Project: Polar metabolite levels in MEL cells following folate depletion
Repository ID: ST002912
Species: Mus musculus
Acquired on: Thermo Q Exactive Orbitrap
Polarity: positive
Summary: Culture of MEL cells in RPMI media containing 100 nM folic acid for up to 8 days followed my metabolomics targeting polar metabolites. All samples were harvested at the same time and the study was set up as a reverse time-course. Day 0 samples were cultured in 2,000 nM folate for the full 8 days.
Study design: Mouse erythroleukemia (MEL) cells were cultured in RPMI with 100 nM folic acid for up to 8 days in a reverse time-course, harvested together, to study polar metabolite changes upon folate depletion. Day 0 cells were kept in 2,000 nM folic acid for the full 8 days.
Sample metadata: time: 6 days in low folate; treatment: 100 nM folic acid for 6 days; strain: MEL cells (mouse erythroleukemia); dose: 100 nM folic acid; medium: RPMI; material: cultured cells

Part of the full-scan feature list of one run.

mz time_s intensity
173.056 525 2.4e5
311.090 525 2.3e5
102.128 525 2.1e5
219.061 525 2.0e5
723.050 525 1.9e5
380.048 525 1.5e5
386.146 525 1.5e5
398.109 525 1.4e5
341.044 525 1.4e5
397.044 525 1.4e5
269.976 525 1.1e5
290.002 525 1.0e5
266.032 525 9.9e4
337.050 525 9.7e4
355.171 525 9.6e4
263.146 525 8.4e4
336.325 525 8.4e4
410.073 525 7.9e4
323.000 525 7.9e4
408.079 525 7.0e4
465.061 525 6.7e4
445.054 525 5.7e4
332.146 526 7.0e5
307.026 526 1.1e5
391.053 527 7.9e5
85.028 527 5.8e5
721.054 527 5.6e5
111.008 527 4.9e5
389.056 527 4.7e5
450.047 527 3.9e5
344.041 527 3.6e5
79.229 527 3.2e5
97.028 527 2.7e5
375.198 527 2.7e5
79.451 527 2.5e5
412.117 527 2.4e5
364.088 527 2.4e5
466.057 527 2.2e5
115.957 527 2.0e5
339.047 527 1.2e5
383.115 528 5.1e5
518.038 528 3.8e5
414.064 530 6.4e5
258.060 530 6.2e5
422.051 530 5.4e5
552.059 530 3.2e5
79.228 530 3.0e5
607.058 530 2.9e5
457.125 530 2.7e5
79.006 530 2.6e5
658.065 530 2.4e5
468.140 530 1.9e5
344.072 532 6.7e5
549.136 532 5.7e5
304.586 532 5.0e5
107.065 532 3.8e5
454.144 532 3.4e5
397.646 532 3.1e5
259.126 533 3.0e5
388.079 533 1.9e5
469.197 534 6.1e5
166.062 534 4.5e5
457.139 534 3.4e5
524.135 534 3.0e5
251.124 536 7.5e5
164.085 536 6.3e5
526.197 536 5.2e5
545.179 536 2.9e5
396.157 537 5.5e5
405.208 537 3.5e5
443.167 537 2.4e5
405.634 539 5.6e5
318.076 539 2.9e5
258.172 541 5.0e5
398.157 541 3.9e5
258.152 541 2.8e5
399.250 542 3.4e5
386.168 543 6.7e5
260.043 543 4.3e5
239.139 543 3.5e5
132.025 543 2.4e5
384.065 543 1.5e5
487.198 543 1.4e5
494.101 544 6.0e4
976.157 545 5.0e5
83.060 545 4.5e5
343.153 545 4.3e5
130.159 545 4.1e5
760.583 545 2.7e5
279.158 545 2.3e5
468.141 545 2.3e5
157.134 545 2.3e5
210.196 545 2.2e5
320.114 545 2.0e5
146.045 545 2.0e5
258.168 545 1.8e5
124.087 545 1.6e5
524.136 545 1.5e5
318.076 545 1.5e5
338.083 545 9.8e4
